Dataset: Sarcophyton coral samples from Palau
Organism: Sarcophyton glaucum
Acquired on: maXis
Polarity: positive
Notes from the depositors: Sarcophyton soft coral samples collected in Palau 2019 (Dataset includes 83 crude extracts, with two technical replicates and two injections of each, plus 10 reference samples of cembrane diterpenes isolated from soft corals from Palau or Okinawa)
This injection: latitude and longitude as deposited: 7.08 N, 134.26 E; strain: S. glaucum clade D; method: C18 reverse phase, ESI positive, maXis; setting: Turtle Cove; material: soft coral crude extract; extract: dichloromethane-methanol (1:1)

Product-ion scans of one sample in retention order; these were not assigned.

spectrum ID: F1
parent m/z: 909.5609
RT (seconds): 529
104.0808 Th / 7
313.2616 Th / 6
653.3161 Th / 19
654.3176 Th / 6
659.3631 Th / 59
660.3644 Th / 19
747.5044 Th / 6
909.5604 Th / 999
END

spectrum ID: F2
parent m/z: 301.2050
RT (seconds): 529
93.0412 Th / 728
105.0432 Th / 758
107.0583 Th / 619
119.0596 Th / 656
121.0757 Th / 733
131.0615 Th / 628
133.0771 Th / 616
135.0928 Th / 647
143.0628 Th / 477
145.0795 Th / 999
147.0936 Th / 628
149.0735 Th / 719
159.0957 Th / 674
161.0741 Th / 563
163.0907 Th / 759
173.1123 Th / 466
175.0930 Th / 661
185.1129 Th / 526
END

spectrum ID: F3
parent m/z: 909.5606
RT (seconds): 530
104.0801 Th / 9
313.2643 Th / 8
314.2644 Th / 6
653.3155 Th / 30
654.3181 Th / 10
659.3618 Th / 74
660.3671 Th / 22
747.5076 Th / 12
748.5148 Th / 5
909.5600 Th / 999
END

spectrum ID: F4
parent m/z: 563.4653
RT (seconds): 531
95.0577 Th / 55
109.0749 Th / 52
121.0758 Th / 72
131.0603 Th / 49
135.0930 Th / 161
147.0948 Th / 50
149.1100 Th / 106
159.0961 Th / 50
173.1123 Th / 59
205.1771 Th / 77
215.1629 Th / 200
233.1749 Th / 176
282.2659 Th / 54
307.2152 Th / 205
308.2183 Th / 45
310.2996 Th / 70
313.2628 Th / 999
314.2665 Th / 224
END

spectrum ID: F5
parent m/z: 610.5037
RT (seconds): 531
84.9988 Th / 112
95.0570 Th / 61
109.0754 Th / 47
144.0788 Th / 37
151.1261 Th / 98
165.1443 Th / 32
175.1278 Th / 59
193.1409 Th / 87
239.2215 Th / 34
257.2329 Th / 40
295.1788 Th / 295
296.1820 Th / 61
355.1794 Th / 131
356.1835 Th / 38
357.1944 Th / 84
607.4047 Th / 35
608.4044 Th / 33
610.5040 Th / 999
END

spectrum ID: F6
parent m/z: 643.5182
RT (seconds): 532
95.0583 Th / 36
262.2393 Th / 666
263.2422 Th / 142
264.2552 Th / 69
280.2506 Th / 229
281.2555 Th / 44
334.2997 Th / 36
341.1987 Th / 49
500.4788 Th / 943
501.4822 Th / 309
502.4916 Th / 105
518.4903 Th / 999
519.4940 Th / 370
520.5009 Th / 137
625.5076 Th / 53
640.5159 Th / 53
641.4165 Th / 154
643.5212 Th / 68
END

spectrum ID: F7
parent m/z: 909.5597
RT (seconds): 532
104.0794 Th / 171
132.0768 Th / 33
133.0777 Th / 28
184.0549 Th / 27
518.4904 Th / 27
653.3138 Th / 45
659.3630 Th / 75
660.3694 Th / 25
769.4856 Th / 61
770.4879 Th / 29
771.4865 Th / 24
851.5659 Th / 40
892.6199 Th / 36
893.6401 Th / 26
906.7724 Th / 26
907.5823 Th / 26
907.7776 Th / 40
909.5598 Th / 999
END

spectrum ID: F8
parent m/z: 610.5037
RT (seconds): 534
84.9992 Th / 112
95.0578 Th / 66
109.0745 Th / 57
123.0915 Th / 27
144.0789 Th / 40
151.1252 Th / 66
165.1438 Th / 53
175.1281 Th / 53
193.1404 Th / 135
257.2328 Th / 44
295.1794 Th / 397
296.1832 Th / 78
341.1991 Th / 46
355.1801 Th / 33
357.1952 Th / 97
607.4028 Th / 39
608.3988 Th / 31
610.5040 Th / 999
END

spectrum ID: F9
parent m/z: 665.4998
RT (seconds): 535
129.9781 Th / 163
147.9911 Th / 860
283.0965 Th / 62
311.0909 Th / 103
329.1029 Th / 596
330.1068 Th / 103
357.0991 Th / 483
358.1017 Th / 86
389.1268 Th / 436
390.1281 Th / 63
538.5168 Th / 154
540.4735 Th / 878
541.4778 Th / 298
558.4840 Th / 999
559.4883 Th / 343
560.4916 Th / 60
663.4663 Th / 67
665.4998 Th / 960
END

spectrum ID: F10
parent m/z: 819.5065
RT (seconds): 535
104.0794 Th / 141
132.0777 Th / 71
178.0875 Th / 25
184.0545 Th / 162
383.3599 Th / 34
517.2759 Th / 174
518.2773 Th / 53
524.2006 Th / 40
543.2891 Th / 41
687.4871 Th / 50
688.4868 Th / 31
798.5940 Th / 301
799.5963 Th / 200
800.5974 Th / 49
815.6243 Th / 33
816.6016 Th / 700
817.6049 Th / 470
819.5073 Th / 999
END

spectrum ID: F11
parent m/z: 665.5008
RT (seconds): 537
109.0384 Th / 42
129.9787 Th / 150
147.9913 Th / 999
300.2780 Th / 48
329.1049 Th / 84
357.1000 Th / 56
359.2098 Th / 33
389.1243 Th / 45
538.5193 Th / 126
539.5225 Th / 44
540.4733 Th / 936
541.4760 Th / 331
542.4807 Th / 54
558.4841 Th / 999
559.4879 Th / 375
560.4955 Th / 77
663.4648 Th / 60
665.4998 Th / 980
END

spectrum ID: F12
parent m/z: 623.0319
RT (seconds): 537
84.9986 Th / 42
207.1567 Th / 49
262.2397 Th / 131
289.9314 Th / 46
331.9435 Th / 84
351.9510 Th / 63
355.1798 Th / 49
393.9636 Th / 163
413.9720 Th / 98
415.9663 Th / 87
455.9831 Th / 143
457.9795 Th / 52
475.9899 Th / 152
477.9857 Th / 266
540.0044 Th / 759
541.0074 Th / 90
558.0161 Th / 247
623.0325 Th / 999
END

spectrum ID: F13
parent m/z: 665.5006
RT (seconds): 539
129.9787 Th / 156
147.9910 Th / 899
148.9939 Th / 35
300.2781 Th / 39
327.2179 Th / 48
349.2647 Th / 28
359.2101 Th / 34
500.4819 Th / 29
538.5165 Th / 119
539.5185 Th / 48
540.4733 Th / 879
541.4760 Th / 328
542.4784 Th / 53
558.4838 Th / 999
559.4874 Th / 357
560.4893 Th / 88
663.4644 Th / 55
665.4987 Th / 927
END

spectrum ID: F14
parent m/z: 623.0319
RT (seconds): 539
84.9990 Th / 69
165.1435 Th / 105
189.1448 Th / 74
207.1572 Th / 98
262.2406 Th / 121
324.1951 Th / 71
331.9438 Th / 100
351.9509 Th / 59
393.9646 Th / 163
413.9694 Th / 112
415.9659 Th / 105
455.9829 Th / 161
475.9885 Th / 150
477.9848 Th / 316
540.0040 Th / 834
541.0081 Th / 96
558.0156 Th / 254
623.0316 Th / 999
END

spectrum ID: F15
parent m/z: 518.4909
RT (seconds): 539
79.0238 Th / 70
95.0575 Th / 96
109.0742 Th / 64
119.0597 Th / 107
123.0943 Th / 53
133.0785 Th / 79
256.2491 Th / 125
262.2407 Th / 195
263.2426 Th / 71
264.2464 Th / 52
280.2498 Th / 464
281.2567 Th / 120
334.2994 Th / 102
500.4788 Th / 999
501.4822 Th / 327
502.4893 Th / 51
515.3695 Th / 82
518.4911 Th / 521
END

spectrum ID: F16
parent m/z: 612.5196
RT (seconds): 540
84.9992 Th / 200
95.0571 Th / 21
97.0737 Th / 23
109.0744 Th / 16
144.0789 Th / 46
177.1436 Th / 69
193.1406 Th / 21
195.1563 Th / 71
239.2218 Th / 43
257.2335 Th / 46
275.2462 Th / 14
295.1791 Th / 59
297.1945 Th / 245
298.1983 Th / 50
356.2708 Th / 21
609.4257 Th / 23
610.5040 Th / 109
612.5189 Th / 999
END

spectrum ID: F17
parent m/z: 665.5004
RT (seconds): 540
129.9789 Th / 169
147.9911 Th / 807
148.9936 Th / 27
300.2786 Th / 37
327.2188 Th / 60
349.2642 Th / 66
401.2211 Th / 28
500.4822 Th / 41
538.5189 Th / 124
539.5199 Th / 52
540.4724 Th / 790
541.4755 Th / 338
542.4841 Th / 47
558.4847 Th / 881
559.4886 Th / 350
560.4925 Th / 68
663.4559 Th / 43
665.4988 Th / 999
END

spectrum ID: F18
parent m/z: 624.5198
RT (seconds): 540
84.9993 Th / 12
165.1435 Th / 16
189.1457 Th / 12
207.1572 Th / 25
262.2398 Th / 22
331.9437 Th / 14
393.9639 Th / 23
413.9702 Th / 17
415.9676 Th / 14
455.9828 Th / 27
475.9901 Th / 25
477.9860 Th / 48
540.0047 Th / 121
541.0054 Th / 17
558.0150 Th / 43
622.0289 Th / 999
622.5036 Th / 19
624.5201 Th / 166
END

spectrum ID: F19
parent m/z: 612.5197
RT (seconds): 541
84.9992 Th / 198
95.0575 Th / 21
97.0734 Th / 20
109.0752 Th / 14
111.0910 Th / 14
144.0796 Th / 47
177.1444 Th / 70
193.1406 Th / 15
195.1562 Th / 79
239.2221 Th / 38
257.2335 Th / 50
275.2467 Th / 13
295.1783 Th / 32
297.1945 Th / 261
298.1978 Th / 52
356.2711 Th / 20
610.5042 Th / 73
612.5196 Th / 999
END

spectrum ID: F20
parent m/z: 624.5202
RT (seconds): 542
84.9991 Th / 13
165.1431 Th / 25
207.1573 Th / 26
262.2397 Th / 22
331.9444 Th / 17
351.9502 Th / 13
393.9630 Th / 25
413.9698 Th / 21
415.9669 Th / 19
455.9841 Th / 24
475.9889 Th / 30
477.9850 Th / 51
540.0040 Th / 127
541.0078 Th / 16
558.0164 Th / 45
622.0287 Th / 999
622.5037 Th / 18
624.5195 Th / 191
END

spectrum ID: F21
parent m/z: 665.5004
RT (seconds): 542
129.9789 Th / 178
147.9914 Th / 999
148.9954 Th / 29
300.2793 Th / 33
327.2188 Th / 68
359.2136 Th / 52
538.5176 Th / 150
539.5206 Th / 62
540.4734 Th / 949
541.4754 Th / 364
542.4799 Th / 53
558.4839 Th / 976
559.4877 Th / 418
560.4925 Th / 73
662.4532 Th / 30
662.5179 Th / 29
663.4672 Th / 88
665.4998 Th / 990
END

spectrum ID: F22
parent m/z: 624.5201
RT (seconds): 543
84.9993 Th / 14
165.1428 Th / 23
189.1448 Th / 12
207.1565 Th / 25
262.2392 Th / 15
331.9441 Th / 15
393.9652 Th / 27
413.9723 Th / 14
415.9667 Th / 12
455.9833 Th / 23
475.9896 Th / 24
477.9849 Th / 43
540.0035 Th / 120
541.0052 Th / 15
558.0153 Th / 39
622.0289 Th / 999
622.5019 Th / 11
624.5197 Th / 200
END

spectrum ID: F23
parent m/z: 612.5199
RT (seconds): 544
83.0565 Th / 13
84.9993 Th / 195
95.0572 Th / 20
97.0735 Th / 21
109.0750 Th / 16
121.0761 Th / 14
144.0792 Th / 35
177.1444 Th / 61
195.1564 Th / 70
239.2219 Th / 34
257.2338 Th / 45
275.2459 Th / 11
297.1946 Th / 242
298.1988 Th / 51
356.2712 Th / 24
609.4188 Th / 12
610.5022 Th / 24
612.5197 Th / 999
END

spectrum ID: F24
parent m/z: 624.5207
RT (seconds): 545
84.9993 Th / 15
165.1432 Th / 23
189.1445 Th / 10
207.1573 Th / 26
309.1966 Th / 11
331.9428 Th / 19
351.9519 Th / 11
393.9626 Th / 29
413.9705 Th / 19
415.9662 Th / 15
455.9820 Th / 27
475.9890 Th / 25
477.9856 Th / 48
540.0044 Th / 116
541.0054 Th / 16
558.0162 Th / 36
622.0288 Th / 999
624.5199 Th / 213
END

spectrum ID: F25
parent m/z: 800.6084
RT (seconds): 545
104.0801 Th / 152
105.0827 Th / 8
132.0782 Th / 61
133.0802 Th / 8
178.0892 Th / 15
184.0543 Th / 234
185.0591 Th / 15
186.0596 Th / 6
413.3060 Th / 5
472.3583 Th / 8
476.1826 Th / 7
508.2082 Th / 7
544.3625 Th / 7
797.5124 Th / 26
797.6230 Th / 15
798.5152 Th / 12
798.6420 Th / 18
800.6075 Th / 999
END

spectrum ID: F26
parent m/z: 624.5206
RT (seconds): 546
84.9992 Th / 17
95.0571 Th / 11
165.1431 Th / 28
189.1454 Th / 15
207.1572 Th / 35
331.9447 Th / 14
351.9507 Th / 13
393.9639 Th / 26
413.9700 Th / 15
415.9683 Th / 13
455.9806 Th / 21
475.9902 Th / 25
477.9851 Th / 41
540.0043 Th / 115
541.0051 Th / 15
558.0158 Th / 35
622.0290 Th / 999
624.5200 Th / 234
END

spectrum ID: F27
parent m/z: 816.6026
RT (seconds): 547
104.0804 Th / 206
132.0776 Th / 73
146.9604 Th / 30
184.0548 Th / 199
257.1969 Th / 37
633.5225 Th / 26
745.4927 Th / 102
746.4891 Th / 54
757.5164 Th / 65
758.5270 Th / 29
759.5273 Th / 32
760.5317 Th / 47
798.5898 Th / 256
799.5953 Th / 175
800.6024 Th / 49
813.5374 Th / 30
814.6152 Th / 103
816.6010 Th / 999
END

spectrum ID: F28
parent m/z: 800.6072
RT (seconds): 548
86.0672 Th / 7
104.0801 Th / 156
105.0829 Th / 13
132.0782 Th / 82
133.0815 Th / 6
178.0891 Th / 15
184.0543 Th / 221
185.0574 Th / 20
472.3594 Th / 10
544.3593 Th / 10
575.4311 Th / 7
745.4864 Th / 11
797.5224 Th / 10
797.6206 Th / 7
798.5234 Th / 10
798.5828 Th / 6
798.6436 Th / 15
800.6076 Th / 999
END

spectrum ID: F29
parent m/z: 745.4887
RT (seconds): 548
121.0760 Th / 7
135.0954 Th / 6
184.0546 Th / 502
185.0573 Th / 31
309.2310 Th / 20
383.3588 Th / 8
428.3716 Th / 29
469.2790 Th / 15
493.2748 Th / 192
494.2773 Th / 54
495.2810 Th / 17
500.4815 Th / 7
687.4790 Th / 14
742.5771 Th / 9
743.5086 Th / 9
743.5399 Th / 9
743.5912 Th / 12
745.4894 Th / 999
END

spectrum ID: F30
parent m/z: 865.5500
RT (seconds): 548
93.0408 Th / 13
95.0582 Th / 14
121.0756 Th / 15
133.0781 Th / 15
135.0937 Th / 64
149.1119 Th / 13
184.0539 Th / 44
215.1637 Th / 49
233.1750 Th / 14
307.2160 Th / 999
308.2188 Th / 198
309.2210 Th / 26
332.2883 Th / 29
469.2756 Th / 186
470.2798 Th / 62
685.6147 Th / 33
848.6735 Th / 16
863.6017 Th / 15
END

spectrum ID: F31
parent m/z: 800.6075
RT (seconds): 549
86.0681 Th / 6
104.0796 Th / 195
105.0837 Th / 8
132.0779 Th / 90
133.0790 Th / 7
178.0877 Th / 16
184.0543 Th / 219
185.0587 Th / 17
186.0610 Th / 6
472.3590 Th / 11
473.3630 Th / 5
544.3604 Th / 9
575.4247 Th / 9
797.5236 Th / 6
797.6499 Th / 9
798.5264 Th / 6
798.6419 Th / 18
800.6071 Th / 999
END

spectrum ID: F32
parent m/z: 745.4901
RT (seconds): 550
124.9784 Th / 16
184.0541 Th / 999
185.0568 Th / 60
355.1774 Th / 12
428.3643 Th / 35
429.3696 Th / 20
491.2653 Th / 28
493.2746 Th / 20
495.2899 Th / 26
497.3003 Th / 14
500.4770 Th / 13
518.4887 Th / 22
519.4928 Th / 19
687.4767 Th / 23
742.5735 Th / 19
743.5091 Th / 23
743.5369 Th / 25
745.4880 Th / 385
END

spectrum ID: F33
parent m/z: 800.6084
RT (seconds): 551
86.0677 Th / 6
104.0803 Th / 173
105.0834 Th / 12
124.9758 Th / 6
132.0782 Th / 75
133.0802 Th / 5
178.0881 Th / 21
184.0545 Th / 205
185.0563 Th / 22
186.0564 Th / 5
472.3615 Th / 15
544.3633 Th / 6
575.4282 Th / 9
797.5359 Th / 7
797.6417 Th / 9
798.5267 Th / 6
798.6391 Th / 13
800.6071 Th / 999
END

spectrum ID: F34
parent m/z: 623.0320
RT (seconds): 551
165.1440 Th / 45
207.1564 Th / 75
289.9322 Th / 57
329.9468 Th / 36
331.9437 Th / 68
351.9486 Th / 62
393.9638 Th / 170
413.9709 Th / 116
415.9659 Th / 128
455.9835 Th / 160
457.9758 Th / 56
475.9887 Th / 181
477.9849 Th / 291
540.0033 Th / 811
541.0095 Th / 88
558.0139 Th / 243
621.4146 Th / 71
623.0313 Th / 999
END

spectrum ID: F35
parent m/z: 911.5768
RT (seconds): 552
104.0802 Th / 80
132.0758 Th / 37
184.0524 Th / 45
419.2522 Th / 65
423.2209 Th / 26
497.3050 Th / 24
515.2587 Th / 283
516.2626 Th / 76
533.2750 Th / 30
639.2820 Th / 30
659.3663 Th / 46
660.3615 Th / 26
745.4859 Th / 185
746.4908 Th / 95
908.5946 Th / 25
909.5069 Th / 37
909.5740 Th / 29
911.5768 Th / 999
END

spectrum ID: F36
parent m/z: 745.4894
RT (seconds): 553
84.9998 Th / 6
124.9748 Th / 6
184.0544 Th / 261
185.0212 Th / 7
185.0574 Th / 10
239.2228 Th / 13
305.1973 Th / 6
313.2635 Th / 23
428.3687 Th / 8
475.3239 Th / 9
489.2420 Th / 76
490.2450 Th / 21
491.2530 Th / 8
497.3056 Th / 186
498.3076 Th / 52
499.3098 Th / 9
742.5785 Th / 8
745.4888 Th / 999
END

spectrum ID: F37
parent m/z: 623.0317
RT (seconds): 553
165.1422 Th / 36
207.1570 Th / 44
269.9221 Th / 37
289.9303 Th / 52
331.9433 Th / 75
351.9517 Th / 56
393.9640 Th / 166
413.9706 Th / 100
415.9660 Th / 96
455.9822 Th / 146
457.9803 Th / 46
475.9883 Th / 151
477.9856 Th / 297
540.0035 Th / 775
541.0090 Th / 75
558.0146 Th / 247
621.4210 Th / 36
623.0314 Th / 999
END

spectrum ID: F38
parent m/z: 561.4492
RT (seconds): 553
95.0589 Th / 48
121.0763 Th / 99
131.0616 Th / 69
133.0772 Th / 227
135.0927 Th / 68
145.0793 Th / 71
147.0946 Th / 159
171.0971 Th / 61
187.1292 Th / 50
203.1599 Th / 57
213.1465 Th / 274
231.1589 Th / 289
232.1635 Th / 45
305.1999 Th / 155
313.2630 Th / 999
314.2662 Th / 185
501.3568 Th / 46
543.4395 Th / 47
END

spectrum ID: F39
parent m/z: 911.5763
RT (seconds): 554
104.0799 Th / 7
313.2628 Th / 9
314.2659 Th / 7
515.2573 Th / 17
516.2614 Th / 7
655.3323 Th / 24
656.3357 Th / 7
659.3625 Th / 67
660.3668 Th / 20
745.4915 Th / 10
749.5189 Th / 11
750.5176 Th / 6
911.5762 Th / 999
END

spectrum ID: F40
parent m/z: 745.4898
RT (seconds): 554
86.0676 Th / 15
91.0098 Th / 15
124.9746 Th / 16
184.0540 Th / 978
185.0572 Th / 68
239.2196 Th / 15
313.2640 Th / 19
428.3699 Th / 24
469.1204 Th / 17
489.2424 Th / 86
490.2458 Th / 26
497.3054 Th / 200
498.3120 Th / 45
742.5760 Th / 25
743.4887 Th / 24
743.5527 Th / 14
743.5881 Th / 14
745.4889 Th / 999
END

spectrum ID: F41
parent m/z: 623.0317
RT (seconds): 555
207.1582 Th / 36
289.9302 Th / 35
331.9460 Th / 66
351.9503 Th / 51
353.9460 Th / 34
393.9643 Th / 143
413.9704 Th / 89
415.9651 Th / 88
455.9832 Th / 105
457.9805 Th / 42
475.9898 Th / 162
477.9861 Th / 258
540.0036 Th / 739
541.0065 Th / 82
558.0153 Th / 225
620.4544 Th / 34
623.0317 Th / 999
END

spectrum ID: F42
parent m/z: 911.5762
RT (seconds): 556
104.0796 Th / 9
132.0781 Th / 5
313.2639 Th / 12
515.2599 Th / 15
516.2622 Th / 6
518.3445 Th / 9
655.3301 Th / 32
656.3381 Th / 7
659.3645 Th / 70
660.3655 Th / 23
749.5255 Th / 12
911.5763 Th / 999
END

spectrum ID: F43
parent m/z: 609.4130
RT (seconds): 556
84.9993 Th / 386
95.0569 Th / 38
97.0735 Th / 41
121.0758 Th / 35
144.0788 Th / 78
177.1442 Th / 137
195.1564 Th / 149
239.2225 Th / 74
257.2328 Th / 92
297.1946 Th / 497
298.1979 Th / 71
323.1896 Th / 34
353.1643 Th / 132
355.1777 Th / 56
356.2703 Th / 54
357.1934 Th / 32
607.4233 Th / 53
609.4128 Th / 999
END

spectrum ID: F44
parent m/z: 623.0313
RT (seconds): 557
125.9664 Th / 41
289.9319 Th / 62
331.9443 Th / 109
333.9380 Th / 39
351.9522 Th / 69
353.9473 Th / 51
393.9636 Th / 194
413.9706 Th / 134
415.9661 Th / 128
455.9829 Th / 174
457.9784 Th / 45
475.9895 Th / 191
477.9867 Th / 348
478.9826 Th / 45
540.0037 Th / 915
541.0077 Th / 103
558.0148 Th / 310
623.0321 Th / 999
END

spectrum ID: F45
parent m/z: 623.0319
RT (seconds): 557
289.9303 Th / 40
290.9177 Th / 44
311.9359 Th / 43
329.9497 Th / 40
331.9445 Th / 95
351.9511 Th / 70
393.9630 Th / 181
395.9610 Th / 40
413.9721 Th / 148
415.9682 Th / 131
455.9836 Th / 146
457.9782 Th / 48
475.9899 Th / 174
477.9854 Th / 300
540.0047 Th / 861
541.0054 Th / 101
558.0150 Th / 287
623.0317 Th / 999
END

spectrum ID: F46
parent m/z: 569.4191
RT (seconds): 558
105.0431 Th / 309
121.0755 Th / 296
131.0605 Th / 214
145.0785 Th / 188
161.0758 Th / 275
171.0955 Th / 210
175.0927 Th / 314
183.0956 Th / 173
185.1122 Th / 186
187.0955 Th / 180
203.0893 Th / 274
211.1311 Th / 187
219.0864 Th / 338
267.1630 Th / 192
295.1559 Th / 182
313.1690 Th / 204
567.4022 Th / 296
569.4163 Th / 999
END

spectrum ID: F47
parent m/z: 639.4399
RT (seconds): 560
133.0770 Th / 25
256.2488 Th / 22
262.2395 Th / 289
263.2435 Th / 25
280.2510 Th / 121
297.1935 Th / 32
309.2290 Th / 24
339.1858 Th / 92
341.1993 Th / 23
353.2000 Th / 999
354.2035 Th / 252
355.2040 Th / 31
500.4800 Th / 459
501.4857 Th / 54
518.4904 Th / 409
519.4927 Th / 47
637.4357 Th / 45
639.4387 Th / 372
END

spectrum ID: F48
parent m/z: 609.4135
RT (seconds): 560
84.9993 Th / 772
97.0734 Th / 98
109.0746 Th / 73
144.0790 Th / 109
177.1444 Th / 314
195.1560 Th / 355
239.2228 Th / 165
257.2341 Th / 125
297.1945 Th / 999
298.1983 Th / 139
353.1648 Th / 245
355.1778 Th / 120
356.2711 Th / 120
357.1929 Th / 92
371.1766 Th / 108
606.4061 Th / 72
607.4190 Th / 145
609.4147 Th / 773
END

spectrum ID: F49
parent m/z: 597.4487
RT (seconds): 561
107.0583 Th / 13
148.0647 Th / 9
257.1365 Th / 13
308.2003 Th / 19
309.2072 Th / 9
339.1844 Th / 36
340.1896 Th / 12
341.2000 Th / 149
342.2018 Th / 35
343.2108 Th / 27
381.2333 Th / 20
495.3367 Th / 22
509.3570 Th / 22
510.3593 Th / 12
537.3890 Th / 11
594.4244 Th / 20
595.4324 Th / 146
597.4484 Th / 999
END

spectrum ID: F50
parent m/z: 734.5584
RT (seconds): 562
101.0430 Th / 137
161.1103 Th / 149
184.0541 Th / 999
257.2141 Th / 159
280.2528 Th / 146
361.2634 Th / 215
383.3557 Th / 190
399.2781 Th / 175
428.3708 Th / 280
429.3735 Th / 138
597.4543 Th / 124
679.4707 Th / 197
731.4756 Th / 150
731.5192 Th / 202
731.5867 Th / 250
732.5128 Th / 150
732.6159 Th / 185
734.5664 Th / 172
END

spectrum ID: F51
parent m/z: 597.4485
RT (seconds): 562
84.9989 Th / 9
191.0858 Th / 11
283.1811 Th / 9
308.2019 Th / 17
339.1848 Th / 44
340.1898 Th / 9
341.1993 Th / 155
342.2035 Th / 37
343.2155 Th / 25
381.2297 Th / 14
382.2380 Th / 8
495.3432 Th / 23
496.3444 Th / 14
577.4225 Th / 9
579.4358 Th / 10
594.4197 Th / 26
595.4335 Th / 131
597.4485 Th / 999
END

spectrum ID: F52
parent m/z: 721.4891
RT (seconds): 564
109.0763 Th / 50
121.0760 Th / 26
133.0766 Th / 30
184.0547 Th / 549
185.0575 Th / 85
186.0594 Th / 31
325.2041 Th / 29
339.1864 Th / 28
371.2509 Th / 90
403.2739 Th / 41
404.2735 Th / 26
441.1169 Th / 60
469.2745 Th / 132
493.2711 Th / 49
494.2790 Th / 45
718.5352 Th / 114
719.5255 Th / 99
721.4894 Th / 999
END

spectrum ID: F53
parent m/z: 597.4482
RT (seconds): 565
107.0589 Th / 22
133.0780 Th / 21
145.0809 Th / 19
147.0960 Th / 21
159.0959 Th / 21
287.1495 Th / 21
308.2000 Th / 26
339.1832 Th / 115
340.1902 Th / 39
341.1988 Th / 90
342.2060 Th / 29
343.2143 Th / 55
481.3266 Th / 67
482.3286 Th / 34
579.4340 Th / 24
594.4186 Th / 100
595.4326 Th / 370
597.4478 Th / 999
END

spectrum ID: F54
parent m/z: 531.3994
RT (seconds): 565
79.0223 Th / 29
104.9409 Th / 40
121.0774 Th / 28
123.0154 Th / 30
153.0331 Th / 47
184.8694 Th / 30
191.0877 Th / 23
253.0281 Th / 82
293.1292 Th / 30
309.0938 Th / 43
333.1495 Th / 23
365.1599 Th / 75
513.3723 Th / 52
514.3624 Th / 28
528.4092 Th / 65
529.2247 Th / 23
529.4187 Th / 163
531.3957 Th / 999
END

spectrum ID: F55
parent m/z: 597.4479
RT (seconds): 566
107.0596 Th / 14
121.0761 Th / 15
133.0776 Th / 12
145.0780 Th / 15
147.0952 Th / 14
308.1997 Th / 11
339.1847 Th / 113
340.1872 Th / 21
341.2012 Th / 78
342.2026 Th / 20
343.1816 Th / 15
343.2130 Th / 25
345.1964 Th / 11
467.3067 Th / 15
481.3262 Th / 18
594.4189 Th / 97
595.4317 Th / 297
597.4478 Th / 999
END

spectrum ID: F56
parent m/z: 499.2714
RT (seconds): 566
81.0411 Th / 33
135.0951 Th / 31
149.0775 Th / 27
184.0530 Th / 32
195.0839 Th / 23
222.1674 Th / 26
365.1898 Th / 23
437.2484 Th / 23
497.2676 Th / 33
497.3929 Th / 999
499.2712 Th / 718
END

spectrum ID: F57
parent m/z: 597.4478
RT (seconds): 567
84.9989 Th / 23
95.0563 Th / 19
147.0954 Th / 20
157.0789 Th / 23
283.1917 Th / 21
308.2000 Th / 22
339.1842 Th / 117
340.1860 Th / 26
341.1999 Th / 178
342.2029 Th / 26
343.2158 Th / 56
381.2330 Th / 21
467.3089 Th / 65
468.3163 Th / 27
579.4340 Th / 21
594.4219 Th / 122
595.4303 Th / 433
597.4484 Th / 999
END

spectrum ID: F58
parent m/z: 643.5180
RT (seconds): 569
256.2502 Th / 64
262.2393 Th / 650
263.2426 Th / 122
264.2545 Th / 136
280.2512 Th / 331
341.2001 Th / 88
353.1989 Th / 71
354.2051 Th / 71
355.2138 Th / 72
500.4789 Th / 999
501.4832 Th / 325
502.4919 Th / 257
503.4995 Th / 81
518.4896 Th / 953
519.4934 Th / 323
520.5035 Th / 223
640.4492 Th / 116
641.4413 Th / 502
END

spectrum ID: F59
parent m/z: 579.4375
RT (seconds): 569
107.0592 Th / 26
109.0744 Th / 29
119.0619 Th / 28
135.0953 Th / 22
145.0790 Th / 26
149.1115 Th / 26
187.1305 Th / 24
291.1821 Th / 22
293.1967 Th / 275
294.1982 Th / 60
295.2071 Th / 38
309.2106 Th / 21
313.2624 Th / 48
325.1639 Th / 24
325.2047 Th / 27
576.4142 Th / 70
577.4214 Th / 283
579.4374 Th / 999
END

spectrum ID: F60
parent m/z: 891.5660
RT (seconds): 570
135.0932 Th / 16
161.1108 Th / 29
175.1275 Th / 17
184.0559 Th / 19
241.1802 Th / 25
331.2563 Th / 20
333.2321 Th / 999
334.2364 Th / 258
335.2368 Th / 28
341.2001 Th / 15
482.3578 Th / 17
495.2922 Th / 191
496.2958 Th / 37
662.5407 Th / 18
888.5771 Th / 32
888.6500 Th / 37
889.5967 Th / 19
889.6552 Th / 33
END

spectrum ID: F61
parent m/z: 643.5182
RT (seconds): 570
262.2388 Th / 749
263.2422 Th / 131
264.2556 Th / 225
280.2506 Th / 365
341.2002 Th / 74
353.2006 Th / 84
354.2029 Th / 72
355.2151 Th / 125
500.4792 Th / 999
501.4828 Th / 457
502.4935 Th / 293
503.4986 Th / 93
518.4908 Th / 980
519.4934 Th / 389
520.5026 Th / 325
521.5077 Th / 67
640.4479 Th / 110
641.4463 Th / 417
END

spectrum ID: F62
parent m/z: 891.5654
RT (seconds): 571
95.0574 Th / 23
119.0613 Th / 19
121.0766 Th / 20
135.0935 Th / 20
161.1118 Th / 73
241.1799 Th / 36
259.1937 Th / 26
331.2585 Th / 18
333.2331 Th / 999
334.2357 Th / 274
335.2393 Th / 28
495.2909 Th / 232
496.2955 Th / 67
662.5485 Th / 33
888.5701 Th / 41
888.6520 Th / 37
889.5847 Th / 25
889.6508 Th / 28
END

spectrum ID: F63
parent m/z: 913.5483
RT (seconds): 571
104.0798 Th / 82
184.0550 Th / 28
419.2460 Th / 260
420.2491 Th / 67
517.2750 Th / 999
518.2778 Th / 271
519.2779 Th / 53
535.2911 Th / 41
639.2836 Th / 55
683.5229 Th / 51
684.5277 Th / 57
747.5033 Th / 76
748.4999 Th / 29
885.5789 Th / 28
910.7178 Th / 337
911.5613 Th / 32
911.7227 Th / 244
913.5487 Th / 569
END

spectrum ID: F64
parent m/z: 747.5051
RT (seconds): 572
91.0104 Th / 6
124.9751 Th / 12
184.0544 Th / 510
185.0236 Th / 7
185.0575 Th / 43
239.2218 Th / 9
243.0705 Th / 7
313.2638 Th / 19
428.3668 Th / 16
491.2584 Th / 62
492.2633 Th / 20
493.2721 Th / 10
495.2929 Th / 11
497.3049 Th / 158
498.3100 Th / 50
744.5903 Th / 32
745.5980 Th / 21
747.5048 Th / 999
END

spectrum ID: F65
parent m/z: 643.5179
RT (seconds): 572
262.2400 Th / 645
263.2433 Th / 178
264.2548 Th / 205
280.2517 Th / 330
337.1675 Th / 129
339.1826 Th / 87
341.1990 Th / 73
354.2035 Th / 73
355.1787 Th / 117
500.4800 Th / 999
501.4825 Th / 349
502.4930 Th / 331
518.4901 Th / 905
519.4933 Th / 328
520.5042 Th / 301
521.5126 Th / 95
640.4480 Th / 279
641.4487 Th / 335
END

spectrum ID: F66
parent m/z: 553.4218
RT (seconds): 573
95.0579 Th / 136
107.0589 Th / 252
119.0629 Th / 86
133.0768 Th / 73
145.0787 Th / 91
147.0951 Th / 132
155.0665 Th / 69
159.0969 Th / 140
185.1144 Th / 86
296.3203 Th / 83
298.3376 Th / 69
325.2040 Th / 638
326.2100 Th / 114
550.6256 Th / 999
551.4070 Th / 181
551.4441 Th / 152
551.6298 Th / 558
553.4199 Th / 513
END

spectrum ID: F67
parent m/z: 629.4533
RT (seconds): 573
107.0584 Th / 100
121.0749 Th / 84
133.0775 Th / 80
135.0929 Th / 84
147.0952 Th / 125
159.0971 Th / 96
299.1900 Th / 88
325.2039 Th / 430
327.2224 Th / 136
341.1987 Th / 839
342.2039 Th / 233
343.2130 Th / 98
357.1948 Th / 116
626.4370 Th / 308
626.5335 Th / 546
627.4507 Th / 999
627.5326 Th / 252
629.4623 Th / 977
END

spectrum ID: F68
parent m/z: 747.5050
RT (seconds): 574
184.0544 Th / 268
185.0581 Th / 15
239.2213 Th / 11
243.0686 Th / 7
307.2161 Th / 6
313.2628 Th / 26
314.2680 Th / 8
428.3658 Th / 9
475.3238 Th / 7
491.2588 Th / 81
492.2620 Th / 23
493.2665 Th / 6
497.3056 Th / 192
498.3089 Th / 51
499.3128 Th / 10
744.5906 Th / 15
745.5911 Th / 9
747.5046 Th / 999
END

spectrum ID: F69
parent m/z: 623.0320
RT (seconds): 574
289.9318 Th / 50
331.9433 Th / 75
351.9510 Th / 44
353.9450 Th / 37
393.9636 Th / 163
395.9593 Th / 38
413.9694 Th / 93
415.9674 Th / 108
455.9828 Th / 143
457.9826 Th / 55
475.9890 Th / 168
477.9860 Th / 300
540.0035 Th / 735
541.0074 Th / 101
558.0165 Th / 234
623.0324 Th / 999
END

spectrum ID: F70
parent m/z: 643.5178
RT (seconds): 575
262.2400 Th / 590
263.2427 Th / 146
264.2563 Th / 359
280.2522 Th / 301
339.1835 Th / 450
340.1876 Th / 112
341.1994 Th / 108
356.1862 Th / 119
500.4796 Th / 953
501.4855 Th / 374
502.4930 Th / 455
503.4993 Th / 118
518.4904 Th / 999
519.4958 Th / 316
520.5054 Th / 532
521.5103 Th / 116
640.4609 Th / 158
641.4261 Th / 243
END

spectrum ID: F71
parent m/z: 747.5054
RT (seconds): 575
86.0675 Th / 13
124.9749 Th / 19
184.0543 Th / 999
185.0575 Th / 81
313.2629 Th / 13
353.2980 Th / 14
428.3683 Th / 34
491.2594 Th / 39
492.2576 Th / 11
497.3042 Th / 83
498.3071 Th / 21
603.5369 Th / 11
744.5927 Th / 58
745.5946 Th / 42
747.5042 Th / 477
END

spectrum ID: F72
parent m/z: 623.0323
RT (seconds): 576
289.9311 Th / 38
331.9456 Th / 75
351.9516 Th / 62
393.9625 Th / 155
413.9723 Th / 111
415.9655 Th / 92
455.9838 Th / 152
457.9800 Th / 53
475.9886 Th / 164
477.9846 Th / 303
540.0031 Th / 757
541.0056 Th / 69
558.0147 Th / 236
623.0319 Th / 999
END

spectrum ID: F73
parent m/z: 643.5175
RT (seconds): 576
262.2397 Th / 674
263.2432 Th / 143
264.2556 Th / 439
280.2515 Th / 336
339.1838 Th / 455
340.1869 Th / 139
341.1966 Th / 100
356.1887 Th / 100
500.4789 Th / 988
501.4826 Th / 339
502.4945 Th / 653
503.4992 Th / 194
518.4897 Th / 999
519.4924 Th / 335
520.5045 Th / 667
521.5104 Th / 166
641.4304 Th / 198
641.4620 Th / 207
END

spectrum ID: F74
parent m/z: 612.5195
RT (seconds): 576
84.9991 Th / 151
95.0567 Th / 36
144.0793 Th / 56
147.0963 Th / 38
175.1288 Th / 34
195.1564 Th / 66
297.1959 Th / 156
341.1967 Th / 46
353.1641 Th / 36
353.1973 Th / 71
355.1784 Th / 63
357.1929 Th / 89
359.2163 Th / 57
553.4251 Th / 42
609.4477 Th / 999
609.6728 Th / 71
610.4526 Th / 573
612.5200 Th / 833
END
